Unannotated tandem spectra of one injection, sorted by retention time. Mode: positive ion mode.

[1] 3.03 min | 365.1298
#;mass/charge;int
1;106.9683;43
2;125.0939;45
3;139.0424;50
4;140.0617;41
5;145.0465;45
6;149.0888;48
7;163.0747;64
8;165.0900;41
9;177.0579;43
10;195.0960;41
11;242.1168;45
12;245.0727;45
13;256.1427;45
14;261.1306;41
15;267.1244;41
16;271.0903;47
17;283.0766;48
18;295.1397;64
19;327.1601;72
20;363.1474;73
21;363.1925;75
22;365.1353;999

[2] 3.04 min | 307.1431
#;mass/charge;int
1;127.0763;338
2;128.0418;324
3;135.0832;394
4;146.0611;366
5;148.9733;295
6;153.0854;281
7;154.0931;352
8;177.0685;408
9;181.0832;295
10;182.0906;324
11;187.0986;295
12;191.1423;338
13;193.0464;338
14;213.0472;309
15;229.1173;324
16;243.1760;366
17;254.1198;338
18;263.0812;295
19;289.1331;394
20;292.1598;324
21;305.1308;999
22;305.2459;309

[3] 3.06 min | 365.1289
#;mass/charge;int
1;106.0388;533
2;117.0338;511
3;133.0895;511
4;136.0786;577
5;141.0966;488
6;145.1087;555
7;151.0406;511
8;167.0679;600
9;182.0906;488
10;196.9805;511
11;207.0968;999
12;211.0900;511
13;214.0961;511
14;237.1617;533
15;265.1491;488
16;288.1029;622
17;300.1523;555
18;319.0833;488
19;327.1780;777
20;327.2068;555
21;335.1085;533
22;363.1898;555

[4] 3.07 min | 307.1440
#;mass/charge;int
1;99.0101;549
2;139.0739;575
3;146.0923;524
4;149.0194;575
5;150.8379;599
6;173.0988;649
7;187.1107;500
8;191.0901;599
9;196.9861;524
10;197.0866;624
11;200.1350;500
12;215.0980;549
13;219.1378;549
14;223.0934;575
15;233.1130;524
16;246.0086;500
17;247.1325;649
18;257.0727;500
19;257.1013;624
20;289.0519;774
21;305.1371;999
22;305.2822;524

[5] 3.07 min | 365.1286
#;mass/charge;int
1;122.0330;851
2;127.0538;814
3;162.0640;999
4;168.0846;777
5;171.9471;740
6;179.0024;814
7;181.0424;777
8;193.1376;740
9;197.0810;740
10;209.0873;925
11;248.1399;777
12;249.1871;851
13;251.0877;888
14;259.1287;851
15;262.1500;925
16;269.1330;851
17;271.0870;999
18;287.1958;777
19;327.2356;814
20;354.1965;814
21;363.1717;925
22;363.2137;851

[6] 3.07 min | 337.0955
#;mass/charge;int
1;123.0807;214
2;129.0697;255
3;137.0615;469
4;139.0729;224
5;169.0991;296
6;174.0339;235
7;181.1180;255
8;209.0872;265
9;209.1131;224
10;210.0802;214
11;215.1505;306
12;221.1171;235
13;241.0939;214
14;243.0612;214
15;259.0977;224
16;263.0650;214
17;267.1796;224
18;272.1191;286
19;281.2130;224
20;283.1592;224
21;317.1684;224
22;335.1807;999

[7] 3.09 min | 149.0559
#;mass/charge;int
1;105.0333;467
2;106.0347;87
3;107.0843;44
4;119.0816;51
5;130.0055;53
6;132.0022;56
7;149.0598;999

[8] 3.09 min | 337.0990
#;mass/charge;int
1;99.0516;54
2;130.0519;63
3;148.0840;45
4;149.0558;50
5;153.0902;56
6;177.0420;43
7;190.0471;52
8;193.1375;56
9;202.0013;63
10;215.0863;48
11;233.0930;48
12;234.0884;52
13;238.1179;45
14;265.0681;43
15;267.0885;54
16;283.0597;45
17;289.1161;45
18;303.1841;45
19;329.1336;43
20;335.0793;43
21;335.1794;154
22;337.1032;999

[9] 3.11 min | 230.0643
#;mass/charge;int
1;97.1004;25
2;100.9942;27
3;105.0336;379
4;106.0353;50
5;121.1035;25
6;149.0596;999
7;150.0627;214
8;150.0965;28
9;160.9891;25
10;166.1261;27
11;178.9992;41
12;181.0377;28
13;193.1198;45
14;197.0101;39
15;198.0703;29
16;207.0538;32
17;211.0961;535
18;212.1005;152
19;212.1369;33
20;213.1006;27
21;213.1546;29
22;228.1252;32

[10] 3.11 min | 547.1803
#;mass/charge;int
1;150.9869;38
2;154.0610;35
3;181.0488;142
4;181.0912;35
5;185.1131;47
6;224.1042;38
7;227.0035;35
8;233.0795;57
9;234.0825;54
10;235.2153;37
11;261.2302;35
12;269.1395;37
13;286.0614;35
14;293.1053;38
15;320.0891;35
16;325.0870;47
17;337.1034;999
18;337.1556;64
19;338.1065;199
20;343.1011;87
21;358.0835;35
22;420.1202;41

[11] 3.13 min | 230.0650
#;mass/charge;int
1;105.0334;349
2;106.0354;52
3;109.1030;40
4;123.0410;47
5;137.0964;31
6;139.1080;32
7;149.0588;999
8;150.0619;213
9;150.0965;30
10;151.0611;38
11;153.0927;50
12;169.1239;31
13;177.1320;31
14;187.0659;32
15;195.1015;34
16;208.1138;36
17;209.0585;32
18;210.1543;38
19;211.0949;671
20;212.0990;124
21;213.1048;47
22;225.0637;34

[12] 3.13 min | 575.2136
#;mass/charge;int
1;107.0505;80
2;122.0374;45
3;160.9906;105
4;167.0672;45
5;209.0872;45
6;211.0120;45
7;215.0263;96
8;227.0695;47
9;233.0815;65
10;264.1368;45
11;269.0450;45
12;283.0230;58
13;287.0558;56
14;343.1854;49
15;363.0339;215
16;365.1344;999
17;366.1383;212
18;380.0742;49
19;381.0412;72
20;403.1671;47
21;471.1740;45
22;573.7121;51

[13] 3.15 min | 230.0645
#;mass/charge;int
1;99.0457;32
2;103.0768;32
3;105.0332;424
4;123.0474;29
5;149.0589;999
6;150.0614;156
7;155.1041;32
8;180.0039;32
9;184.1190;35
10;195.1015;48
11;204.9622;37
12;205.9853;31
13;207.0554;56
14;207.1311;37
15;210.1119;31
16;211.0960;525
17;211.1320;47
18;212.0990;175
19;212.1456;35
20;214.1514;32
21;215.0776;37
22;219.0731;52

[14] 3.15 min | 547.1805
#;mass/charge;int
1;115.9566;82
2;151.0382;68
3;173.0726;66
4;181.0495;274
5;181.0992;68
6;182.0496;79
7;185.0818;88
8;186.0847;71
9;189.0836;79
10;199.0582;172
11;203.0652;79
12;227.0904;66
13;233.0756;167
14;235.0935;66
15;235.9843;74
16;236.0729;68
17;262.1146;66
18;310.2804;71
19;337.1035;999
20;338.1080;361
21;339.1187;90
22;471.2646;79

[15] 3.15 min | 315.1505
#;mass/charge;int
1;105.0329;291
2;106.0727;64
3;107.0484;999
4;108.0501;133
5;114.0632;62
6;133.0638;540
7;135.0832;69
8;149.0590;757
9;150.0624;141
10;151.0394;99
11;181.0671;81
12;183.0550;76
13;191.1075;173
14;223.0707;99
15;231.0776;74
16;257.0695;64
17;261.1256;76
18;263.1659;94
19;279.1401;118
20;280.1427;86
21;297.1463;106
22;313.1306;67

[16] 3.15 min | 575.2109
#;mass/charge;int
1;95.0852;48
2;123.0807;48
3;129.1017;58
4;184.0678;52
5;197.0142;58
6;215.0193;50
7;231.0867;58
8;233.0740;125
9;247.1075;54
10;262.1404;48
11;267.0521;69
12;285.0663;79
13;335.0793;56
14;351.1833;56
15;365.1331;999
16;365.1869;85
17;366.1373;255
18;366.7129;50
19;367.1455;58
20;381.0436;98
21;382.0414;48
22;455.1335;48

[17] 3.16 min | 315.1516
#;mass/charge;int
1;105.0332;110
2;105.0694;61
3;107.0488;999
4;108.0523;104
5;115.0549;41
6;117.0708;40
7;133.0642;588
8;134.0680;111
9;149.0584;449
10;150.0635;94
11;177.0928;88
12;178.0923;32
13;191.1041;62
14;192.1125;37
15;230.0633;50
16;237.0887;69
17;267.0561;83
18;279.1382;38
19;282.1073;31
20;295.0453;54
21;295.1292;30
22;297.1497;51

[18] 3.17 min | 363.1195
#;mass/charge;int
1;105.0325;592
2;106.0388;333
3;107.0479;407
4;107.0814;296
5;131.0483;308
6;145.0992;308
7;155.1066;358
8;160.9901;494
9;162.0659;383
10;163.0764;629
11;164.0770;999
12;165.0491;456
13;165.0772;321
14;204.1007;308
15;231.0686;308
16;256.1268;345
17;295.1376;308
18;325.1978;407
19;327.1528;715
20;345.1391;481
21;345.1850;345
22;361.1690;395

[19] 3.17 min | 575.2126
#;mass/charge;int
1;103.0526;63
2;129.0720;61
3;149.0612;61
4;158.0747;59
5;179.0010;61
6;181.0546;63
7;211.0940;77
8;215.0232;91
9;225.1114;61
10;233.0765;225
11;242.0549;65
12;256.1873;59
13;267.0593;61
14;363.0423;87
15;365.1333;999
16;366.1343;171
17;367.1351;61
18;381.0439;180
19;382.0389;87
20;463.9644;63
21;468.7216;65
22;567.2160;61

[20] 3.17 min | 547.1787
#;mass/charge;int
1;98.0273;47
2;125.0621;40
3;137.0685;49
4;181.0482;115
5;182.0553;68
6;185.0807;79
7;233.0764;180
8;269.1102;44
9;275.1053;42
10;300.0386;44
11;325.0899;45
12;335.1727;145
13;337.1043;999
14;337.1958;80
15;338.1089;141
16;339.1145;63
17;339.1756;51
18;343.0985;117
19;344.0957;94
20;439.1209;47
21;459.2273;44
22;507.5089;42

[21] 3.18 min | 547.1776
#;mass/charge;int
1;153.0553;103
2;181.0485;147
3;182.0530;40
4;185.0774;70
5;186.0813;49
6;199.0623;39
7;200.0655;32
8;220.1367;30
9;233.0775;112
10;234.0766;69
11;334.0866;32
12;335.1866;72
13;337.1039;999
14;337.1548;47
15;337.1999;51
16;338.1080;230
17;343.1068;33
18;357.0836;37
19;363.1201;34
20;440.1320;30
21;441.1480;35
22;541.3516;32

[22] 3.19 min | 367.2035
#;mass/charge;int
1;128.1183;81
2;137.0592;72
3;149.0680;78
4;175.1451;84
5;203.1389;75
6;226.0849;87
7;229.0692;78
8;233.0719;78
9;249.1400;81
10;260.1036;75
11;262.1018;75
12;282.1273;72
13;285.0637;84
14;308.1618;122
15;309.1654;122
16;324.9164;87
17;330.0903;78
18;333.2005;75
19;349.1595;75
20;365.1355;999
21;365.1924;315
22;367.2071;852

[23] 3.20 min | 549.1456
#;mass/charge;int
1;105.0339;68
2;125.0271;63
3;137.0591;85
4;151.0748;56
5;165.0107;61
6;183.0556;73
7;204.0920;63
8;226.0907;71
9;233.0777;344
10;234.0871;117
11;234.1461;61
12;283.0295;61
13;337.1025;999
14;338.1064;275
15;339.1027;90
16;355.1661;56
17;379.2101;66
18;410.0987;85
19;505.2872;58
20;516.2711;73
21;526.6223;63
22;546.1570;61

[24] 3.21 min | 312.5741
#;mass/charge;int
1;105.0674;83
2;110.9736;122
3;127.1121;80
4;134.1051;80
5;141.0941;93
6;149.0589;999
7;150.0684;77
8;178.9963;135
9;181.0471;138
10;185.0482;90
11;230.0752;80
12;237.1309;80
13;251.0956;102
14;279.2293;83
15;283.0220;240
16;285.0641;83
17;295.0472;102
18;295.1590;131
19;295.1876;122
20;295.2221;118
21;297.1396;131
22;297.1676;157

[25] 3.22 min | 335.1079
#;mass/charge;int
1;105.0327;99
2;106.0411;40
3;149.0565;138
4;150.0630;87
5;160.9884;57
6;179.0008;54
7;197.0126;59
8;199.1097;39
9;207.0545;40
10;215.0210;105
11;229.0811;64
12;230.0683;999
13;231.0751;42
14;232.0630;101
15;238.0565;42
16;238.0872;40
17;249.0447;85
18;267.0508;152
19;285.0655;98
20;286.0591;43
21;287.9037;40
22;295.0428;68

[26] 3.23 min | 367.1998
#;mass/charge;int
1;117.0704;59
2;135.0439;51
3;141.0965;82
4;147.0431;62
5;150.9795;62
6;171.1009;54
7;173.0490;62
8;216.1168;54
9;219.0889;54
10;224.9980;62
11;235.0720;59
12;251.1254;149
13;283.0229;62
14;286.0749;57
15;307.1516;85
16;309.1653;185
17;310.1193;54
18;331.1602;62
19;349.1891;67
20;363.2260;57
21;365.1345;999
22;365.1919;281

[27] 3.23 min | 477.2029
#;mass/charge;int
1;199.0771;140
2;210.0655;99
3;211.0760;189
4;213.0898;104
5;219.0766;107
6;220.0847;104
7;223.0739;170
8;233.0780;290
9;237.0893;148
10;238.0934;145
11;263.1238;112
12;265.0989;115
13;265.1408;268
14;267.1179;112
15;267.1539;257
16;279.1365;879
17;280.1405;271
18;283.0304;148
19;297.1482;999
20;298.1496;120
21;315.1581;118
22;373.1000;140

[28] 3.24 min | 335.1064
#;mass/charge;int
1;105.0318;313
2;105.0705;298
3;106.0387;403
4;149.0242;358
5;149.0592;999
6;150.0644;910
7;163.0246;388
8;168.0896;373
9;173.0961;373
10;178.0752;313
11;180.0706;417
12;201.0163;373
13;203.0651;313
14;205.1158;313
15;215.0221;328
16;219.0671;328
17;230.0693;328
18;254.0753;358
19;262.1886;343
20;301.1422;313
21;316.1281;537
22;333.1646;537

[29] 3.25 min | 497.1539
#;mass/charge;int
1;125.0593;74
2;126.0629;41
3;137.0590;40
4;139.0395;49
5;151.0385;999
6;152.0417;125
7;153.0532;82
8;154.0626;83
9;155.0297;47
10;169.0493;307
11;185.0795;330
12;186.0838;39
13;233.0742;56
14;275.0912;47
15;279.1363;45
16;295.0800;266
17;296.0787;90
18;297.1463;110
19;298.1485;42
20;313.0898;405
21;314.0936;69
22;337.1038;39

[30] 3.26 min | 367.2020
#;mass/charge;int
1;105.0338;47
2;110.0581;49
3;123.1137;47
4;147.1201;53
5;166.0953;45
6;179.0794;47
7;189.0939;51
8;195.0973;78
9;207.0995;45
10;217.0530;45
11;251.1253;164
12;261.2589;49
13;267.1176;53
14;293.1350;133
15;309.1588;70
16;336.1134;47
17;347.2188;64
18;349.2000;82
19;355.0648;47
20;365.1352;999
21;365.1894;150
22;365.2234;119

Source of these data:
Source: Homo sapiens
MS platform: maXis
Material: skin swab
Dataset: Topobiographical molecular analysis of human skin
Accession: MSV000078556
